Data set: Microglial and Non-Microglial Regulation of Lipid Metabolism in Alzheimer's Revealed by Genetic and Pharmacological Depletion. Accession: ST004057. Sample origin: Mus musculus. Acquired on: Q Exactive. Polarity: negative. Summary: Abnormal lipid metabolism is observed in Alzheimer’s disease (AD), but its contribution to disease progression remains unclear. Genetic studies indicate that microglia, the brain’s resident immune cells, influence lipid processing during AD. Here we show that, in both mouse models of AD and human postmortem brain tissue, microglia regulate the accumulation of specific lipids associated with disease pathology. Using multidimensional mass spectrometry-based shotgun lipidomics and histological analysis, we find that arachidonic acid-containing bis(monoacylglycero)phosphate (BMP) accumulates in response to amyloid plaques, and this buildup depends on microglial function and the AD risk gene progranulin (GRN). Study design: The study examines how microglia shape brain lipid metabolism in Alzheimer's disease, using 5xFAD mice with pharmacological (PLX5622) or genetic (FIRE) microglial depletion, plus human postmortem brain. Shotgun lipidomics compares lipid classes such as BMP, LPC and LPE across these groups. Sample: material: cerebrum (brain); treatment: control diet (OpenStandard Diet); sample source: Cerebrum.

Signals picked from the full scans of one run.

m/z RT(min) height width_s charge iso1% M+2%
910.891 1.05 8.8e4 2 - - -
820.930 1.05 8.6e4 4 1 66 -
581.292 1.05 8.5e4 4 - - -
870.944 1.05 8.3e4 4 - - -
646.953 1.05 8.2e4 3 - - -
777.902 1.05 8.0e4 4 - - -
927.888 1.05 8.0e4 3 - - -
562.917 1.05 7.4e4 3 - - -
710.946 1.05 7.3e4 4 - - -
860.894 1.05 7.2e4 5 - - -
806.931 1.05 7.1e4 4 - - -
622.956 1.05 6.9e4 3 - - -
960.888 1.05 6.7e4 4 - - -
986.912 1.05 6.3e4 4 - - -
627.911 1.05 6.3e4 4 - - -
576.456 1.05 6.2e4 2 - - -
638.950 1.05 6.1e4 2 - - -
744.906 1.05 6.1e4 3 - - -
844.640 1.05 6.1e4 14 - - -
594.916 1.05 6.0e4 3 - - -
862.393 1.05 5.5e4 3 - - -
812.397 1.05 5.5e4 3 - - -
904.947 1.05 5.4e4 5 - - -
679.408 1.05 5.3e4 4 - - -
980.935 1.05 5.3e4 2 - - -
868.948 1.05 6.2e4 5 - - -
567.227 1.06 4.6e4 4 - - -
860.635 1.06 4.2e4 7 - - -
597.427 1.07 4.1e4 4 - - -
551.188 1.12 6.4e4 25 - - -
849.545 1.13 1.1e5 21 - - -
825.545 1.13 8.7e4 9 - - -
942.805 1.13 7.4e4 18 - - -
812.540 1.13 5.2e4 8 - - -
807.499 1.13 3.7e4 4 - - -
887.553 1.14 3.9e5 21 - - -
973.781 1.14 2.5e5 30 1 67 35
766.536 1.14 2.2e5 23 - - -
794.544 1.14 2.1e5 26 1 48 -
816.573 1.14 1.5e5 22 - - -
695.475 1.14 1.0e5 21 - - -
910.550 1.14 8.5e4 18 - - -
859.521 1.14 8.2e4 20 - - -
886.604 1.14 7.9e4 19 - - -
711.435 1.14 7.4e4 23 - - -
722.451 1.14 6.1e4 25 - - -
822.576 1.14 6.1e4 24 - - -
763.508 1.14 6.0e4 23 - - -
864.566 1.14 4.3e4 5 - - -
758.531 1.14 4.2e4 8 - - -
723.261 1.14 3.9e4 3 - - -
836.575 1.14 3.7e4 4 - - -
857.515 1.15 5.6e5 23 - - -
791.936 1.15 3.4e5 15 - - -
811.895 1.15 1.5e5 14 - - -
734.939 1.15 1.4e5 12 - - -
651.442 1.15 6.4e4 13 - - -
623.295 1.15 6.4e4 24 - - -
711.365 1.15 5.9e4 11 - - -
784.547 1.15 5.7e4 21 - - -
794.895 1.15 5.4e4 5 - - -
800.542 1.15 5.4e4 14 - - -
894.941 1.15 5.2e4 21 - - -
679.358 1.15 5.2e4 25 - - -
792.543 1.15 4.9e4 13 - - -
816.528 1.15 4.7e4 6 - - -
694.954 1.15 4.3e4 7 - - -
957.785 1.15 3.2e4 4 - - -
850.927 1.16 1.7e5 15 - - -
862.606 1.16 1.2e5 24 - - -
750.542 1.16 9.7e4 22 - - -
780.516 1.16 7.8e4 18 - - -
761.993 1.16 5.2e4 9 - - -
693.468 1.17 1.1e6 22 - - -
825.929 1.17 1.1e6 16 - - -
709.941 1.17 1.0e6 15 - - -
789.545 1.17 7.8e5 21 1 16 -
708.435 1.17 5.2e5 31 1 62 -
810.526 1.17 5.0e5 21 1 48 -
608.951 1.17 4.5e5 13 - - -
560.453 1.17 4.4e5 13 - - -
660.446 1.17 3.6e5 15 - - -
726.942 1.17 3.5e5 13 - - -
591.949 1.17 3.2e5 14 - - -
837.534 1.17 1.7e5 22 - - -
878.892 1.17 1.3e5 14 - - -
941.802 1.17 1.3e5 19 - - -
578.912 1.17 1.2e5 14 - - -
843.933 1.17 1.0e5 7 - - -
844.891 1.17 9.2e4 14 - - -
887.845 1.17 8.5e4 24 - - -
725.440 1.17 8.2e4 15 - - -
879.498 1.17 7.8e4 17 - - -
769.500 1.17 7.6e4 17 - - -
673.392 1.17 6.8e4 17 - - -
683.936 1.17 6.5e4 5 - - -
681.471 1.17 6.4e4 6 - - -
742.536 1.17 6.1e4 14 - - -
943.887 1.17 5.6e4 5 - - -
802.557 1.17 5.4e4 7 - - -
834.429 1.17 5.4e4 15 - - -
821.936 1.17 5.4e4 4 - - -
804.573 1.17 5.3e4 17 - - -
739.001 1.17 5.2e4 17 - - -
786.562 1.17 5.0e4 6 - - -
842.588 1.17 4.9e4 11 - - -
778.573 1.17 4.8e4 10 - - -
984.417 1.17 4.7e4 4 - - -
980.935 1.17 4.6e4 8 - - -
749.529 1.17 4.0e4 5 - - -
861.546 1.17 3.5e4 5 - - -
692.940 1.18 1.4e6 16 - - -
775.933 1.18 1.1e6 16 - - -
626.948 1.18 6.4e5 14 - - -
617.945 1.18 3.1e5 14 - - -
990.922 1.18 2.5e5 14 - - -
809.429 1.18 2.5e5 14 - - -
687.477 1.18 2.2e5 22 1 22 -
700.937 1.18 2.2e5 7 1 33 -
577.453 1.18 2.0e5 12 - - -
760.439 1.18 2.0e5 14 - - -
701.510 1.18 1.7e5 18 1 45 -
828.896 1.18 1.5e5 14 - - -
728.903 1.18 1.5e5 15 - - -
756.380 1.18 1.5e5 23 - - -
762.505 1.18 1.2e5 18 - - -
656.941 1.18 1.1e5 13 - - -
711.901 1.18 1.1e5 12 - - -
860.433 1.18 1.1e5 16 - - -
777.902 1.18 1.0e5 8 - - -
566.951 1.18 8.8e4 14 - - -
635.448 1.18 8.6e4 12 - - -
775.437 1.18 8.3e4 14 - - -
977.882 1.18 8.2e4 14 - - -
888.934 1.18 8.0e4 14 - - -
814.558 1.18 7.8e4 16 - - -
560.953 1.18 7.7e4 14 - - -
801.433 1.18 6.7e4 16 - - -
748.985 1.18 6.5e4 5 - - -
779.401 1.18 6.1e4 14 - - -
613.393 1.18 5.6e4 6 - - -
838.937 1.18 5.4e4 13 - - -
721.500 1.18 5.3e4 10 - - -
918.831 1.18 4.6e4 14 - - -
609.948 1.19 1.6e6 15 - - -
643.445 1.19 4.6e5 14 - - -
889.624 1.19 4.2e5 22 - - -
676.945 1.19 4.2e5 15 - - -
593.448 1.19 4.0e5 13 - - -
584.949 1.19 3.1e5 12 - - -
874.927 1.19 2.5e5 12 - - -
591.401 1.19 2.2e5 23 - - -
767.935 1.19 2.0e5 14 - - -
684.942 1.19 2.0e5 12 - - -
750.934 1.19 1.8e5 16 - - -
992.416 1.19 1.8e5 16 - - -
800.931 1.19 1.8e5 16 - - -
658.937 1.19 1.6e5 12 - - -
628.369 1.19 1.5e5 22 - - -
907.924 1.19 1.5e5 13 - - -
904.616 1.19 1.4e5 23 - - -
718.464 1.19 1.4e5 16 - - -
743.940 1.19 1.2e5 6 - - -
677.447 1.19 1.2e5 14 - - -
840.932 1.19 1.0e5 12 - - -
718.440 1.19 9.4e4 14 - - -
910.891 1.19 8.8e4 13 - - -
812.397 1.19 7.9e4 4 - - -
751.436 1.19 7.4e4 16 - - -
927.888 1.19 7.1e4 9 - - -
993.883 1.19 6.7e4 12 - - -
622.956 1.19 6.4e4 13 - - -
728.558 1.19 6.2e4 21 - - -
737.491 1.19 6.1e4 13 2 87 -
581.965 1.19 6.0e4 12 - - -
962.387 1.19 6.0e4 9 - - -
594.916 1.19 5.7e4 9 - - -
675.444 1.19 5.4e4 13 - - -
895.892 1.19 4.8e4 6 - - -
735.441 1.19 4.3e4 8 - - -
592.947 1.19 1.6e6 14 1 8 -
625.942 1.19 7.6e5 16 - - -
558.953 1.19 4.7e5 13 - - -
809.934 1.19 4.4e5 15 - - -
743.439 1.19 4.2e5 12 - - -
793.435 1.19 3.7e5 14 - - -
776.434 1.19 3.6e5 13 - - -
726.437 1.19 3.4e5 14 - - -
859.931 1.19 3.4e5 16 - - -
658.948 1.19 3.2e5 14 - - -
667.942 1.19 2.8e5 15 - - -
717.939 1.19 2.7e5 13 - - -
575.954 1.19 2.3e5 14 - - -
626.443 1.19 2.3e5 13 - - -
744.479 1.19 2.1e5 21 - - -
678.906 1.19 1.9e5 10 - - -
778.899 1.19 1.6e5 14 - - -
576.446 1.19 1.5e5 13 - - -
976.925 1.19 1.4e5 16 - - -
692.445 1.19 1.2e5 14 - - -
559.455 1.19 1.1e5 12 - - -
761.514 1.19 1.0e5 12 - - -
888.556 1.19 9.9e4 10 - - -
784.935 1.19 9.8e4 13 - - -
875.430 1.19 9.6e4 12 - - -
681.441 1.19 8.2e4 18 - - -
877.894 1.19 7.8e4 7 - - -
808.547 1.19 7.1e4 20 - - -
571.347 1.19 6.7e4 21 - - -
827.436 1.19 5.6e4 5 - - -
794.948 1.19 5.2e4 16 2 104 -
853.948 1.19 5.1e4 16 - - -
945.387 1.19 4.9e4 10 - - -
553.968 1.19 4.8e4 5 - - -
816.925 1.19 4.6e4 3 - - -
587.970 1.19 4.5e4 4 - - -
923.921 1.19 4.4e4 5 - - -
681.958 1.19 4.4e4 7 - - -
759.938 1.20 6.6e5 15 - - -
942.419 1.20 1.7e5 13 - - -
759.433 1.20 1.7e5 15 - - -
881.515 1.20 1.3e5 21 - - -
643.947 1.20 1.3e5 12 - - -
827.899 1.20 8.7e4 16 - - -
960.888 1.20 7.1e4 14 - - -
699.494 1.20 6.9e4 18 - - -
708.935 1.21 3.3e5 15 - - -
959.420 1.21 2.6e5 16 2 65 -
634.946 1.21 2.3e5 17 - - -
867.929 1.21 1.5e5 8 - - -
878.600 1.21 1.5e5 21 - - -
911.888 1.21 1.4e5 12 - - -
950.920 1.21 1.4e5 12 - - -
975.419 1.21 9.9e4 16 - - -
928.889 1.21 8.8e4 14 - - -
797.530 1.21 7.0e4 9 - - -
993.923 1.21 6.5e4 14 - - -
600.510 1.21 6.3e4 23 - - -
810.898 1.21 6.0e4 14 - - -
962.970 1.21 5.4e4 5 - - -
727.001 1.21 3.6e4 5 - - -
888.621 1.22 8.4e5 21 - - -
774.935 1.22 2.3e5 13 - - -
746.510 1.22 1.3e5 22 - - -
833.927 1.22 1.3e5 12 - - -
906.632 1.22 1.2e5 24 1 65 -
891.641 1.22 1.2e5 23 - - -
842.429 1.22 1.1e5 14 - - -
619.915 1.22 1.1e5 15 - - -
610.951 1.22 9.3e4 4 - - -
749.993 1.22 7.3e4 18 - - -
943.926 1.22 7.2e4 10 - - -
860.590 1.22 7.1e4 21 - - -
905.618 1.22 6.9e4 19 - - -
863.608 1.22 6.4e4 17 - - -
829.398 1.22 5.9e4 14 - - -
833.550 1.22 5.9e4 21 - - -
772.526 1.22 5.6e4 21 - - -
562.917 1.22 5.5e4 9 - - -
612.914 1.22 5.4e4 5 - - -
822.926 1.22 4.8e4 7 - - -
760.484 1.22 4.8e4 6 - - -
911.557 1.22 4.1e4 4 - - -
642.944 1.23 1.7e6 16 - - -
675.939 1.23 9.9e5 15 - - -
875.926 1.23 9.0e5 15 - - -
842.930 1.23 7.9e5 15 - - -
778.512 1.23 7.9e5 23 - - -
858.925 1.23 7.3e5 15 - - -
808.928 1.23 6.8e5 14 - - -
952.833 1.23 6.0e5 26 1 18 -
693.443 1.23 4.2e5 15 - - -
641.946 1.23 3.8e5 14 - - -
787.530 1.23 2.5e5 22 - - -
824.934 1.23 2.4e5 15 - - -
747.515 1.23 2.4e5 21 1 37 -
602.317 1.23 2.1e5 21 - - -
650.941 1.23 1.8e5 12 - - -
709.368 1.23 1.8e5 14 - - -
857.928 1.23 1.7e5 15 - - -
883.923 1.23 1.5e5 14 - - -
970.937 1.23 1.5e5 20 - - -
761.898 1.23 1.5e5 12 - - -
909.547 1.23 1.4e5 18 - - -
993.421 1.23 1.3e5 16 - - -
786.849 1.23 1.2e5 19 - - -
878.495 1.23 1.1e5 20 - - -
745.483 1.23 9.2e4 21 - - -
825.434 1.23 8.7e4 13 - - -
658.380 1.23 8.3e4 21 - - -
972.831 1.23 8.2e4 17 - - -
585.362 1.23 8.1e4 21 - - -
978.886 1.23 8.0e4 15 - - -
806.495 1.23 7.2e4 16 - - -
795.900 1.23 7.1e4 17 - - -
976.781 1.23 6.2e4 23 - - -
738.500 1.23 6.1e4 17 - - -
798.535 1.23 6.0e4 9 - - -
844.944 1.23 5.8e4 16 - - -
557.331 1.23 5.8e4 17 - - -
919.940 1.23 5.4e4 5 - - -
770.950 1.23 4.1e4 7 - - -
722.949 1.23 4.0e4 5 - - -
650.401 1.23 3.8e4 8 - - -
834.526 1.24 5.6e6 21 - - -
678.432 1.24 5.3e6 22 1 38 8
885.547 1.24 2.7e6 21 1 47 -
725.936 1.24 1.1e6 16 - - -
792.934 1.24 1.1e6 16 1 8 -
572.307 1.24 9.5e5 22 1 32 -
836.532 1.24 8.2e5 22 - - -
892.927 1.24 6.9e5 16 1 12 -
758.931 1.24 5.9e5 14 - - -
886.842 1.24 4.9e5 24 - - -
694.472 1.24 4.7e5 21 - - -
575.946 1.24 4.6e5 13 - - -
891.921 1.24 4.3e5 14 - - -
838.557 1.24 4.1e5 21 1 56 -
691.943 1.24 3.9e5 14 - - -
858.519 1.24 3.3e5 21 - - -
876.428 1.24 3.3e5 13 - - -
926.424 1.24 3.0e5 15 - - -
843.432 1.24 3.0e5 15 - - -
776.938 1.24 2.8e5 15 - - -
673.479 1.24 2.3e5 21 1 42 -
882.526 1.24 2.1e5 18 - - -
832.511 1.24 1.9e5 20 1 67 -
674.941 1.24 1.7e5 12 - - -
943.425 1.24 1.7e5 15 - - -
810.436 1.24 1.7e5 15 - - -
861.891 1.24 1.6e5 12 - - -
642.448 1.24 1.2e5 15 - - -
807.931 1.24 1.2e5 12 - - -
894.887 1.24 1.2e5 15 - - -
742.442 1.24 1.2e5 15 - - -
773.530 1.24 1.0e5 9 - - -
966.915 1.24 9.4e4 15 1 77 -
863.563 1.24 8.7e4 18 1 54 -
940.923 1.24 8.6e4 15 - - -
788.973 1.24 7.0e4 25 - - -
908.426 1.24 6.9e4 15 - - -
568.450 1.24 6.9e4 15 - - -
988.928 1.24 6.5e4 10 - - -
866.502 1.24 6.5e4 20 - - -
845.896 1.24 6.4e4 12 - - -
736.484 1.24 5.9e4 14 2 86 -
632.328 1.24 5.8e4 9 - - -
748.985 1.24 5.8e4 2 - - -
776.557 1.24 5.7e4 21 - - -
738.944 1.24 5.7e4 5 - - -
553.211 1.24 5.5e4 17 - - -
685.444 1.24 5.4e4 18 - - -
904.947 1.24 5.0e4 15 - - -
727.545 1.24 4.8e4 5 - - -
995.383 1.24 4.6e4 8 - - -
638.950 1.24 4.6e4 6 - - -
862.650 1.24 4.5e4 4 - - -
879.394 1.24 4.1e4 6 - - -
953.942 1.24 4.0e4 4 - - -
676.440 1.25 2.9e5 14 - - -
900.924 1.25 1.5e5 16 - - -
619.414 1.25 1.5e5 14 1 30 -
551.954 1.25 1.3e5 12 - - -
994.881 1.25 1.2e5 14 - - -
592.451 1.25 9.7e4 12 - - -
820.510 1.25 7.5e4 20 - - -
866.922 1.25 6.4e4 16 - - -
901.426 1.25 6.2e4 12 - - -
576.456 1.25 5.8e4 6 - - -
762.399 1.25 4.3e4 3 - - -
607.223 1.25 4.2e4 3 - - -
659.449 1.25 1.4e5 11 - - -
925.425 1.25 9.2e4 13 - - -
601.321 1.25 7.8e4 19 - - -
750.498 1.25 6.8e4 15 - - -
599.253 1.25 5.5e4 14 - - -
764.521 1.25 5.4e4 21 - - -
983.810 1.25 5.1e4 12 - - -
744.552 1.25 4.8e4 23 - - -
741.940 1.27 3.7e5 15 - - -
792.438 1.27 1.0e5 16 - - -
668.444 1.27 9.3e4 10 - - -
726.541 1.27 9.2e4 21 - - -
857.466 1.27 8.2e4 18 - - -
719.467 1.27 7.2e4 17 - - -
818.434 1.27 7.1e4 10 - - -
710.372 1.27 6.9e4 26 - - -
840.563 1.27 6.5e4 18 - - -
574.313 1.27 6.3e4 15 - - -
597.238 1.27 5.5e4 12 - - -
571.222 1.27 4.9e4 11 - - -
739.507 1.27 4.0e4 4 - - -
835.530 1.28 3.0e6 21 - - -
788.542 1.28 1.6e6 21 - - -
742.937 1.28 1.4e6 16 - - -
659.944 1.28 1.2e6 14 - - -
925.923 1.28 7.4e5 15 - - -
908.922 1.28 6.8e5 15 1 35 -
958.918 1.28 6.5e5 15 - - -
975.919 1.28 6.0e5 16 - - -
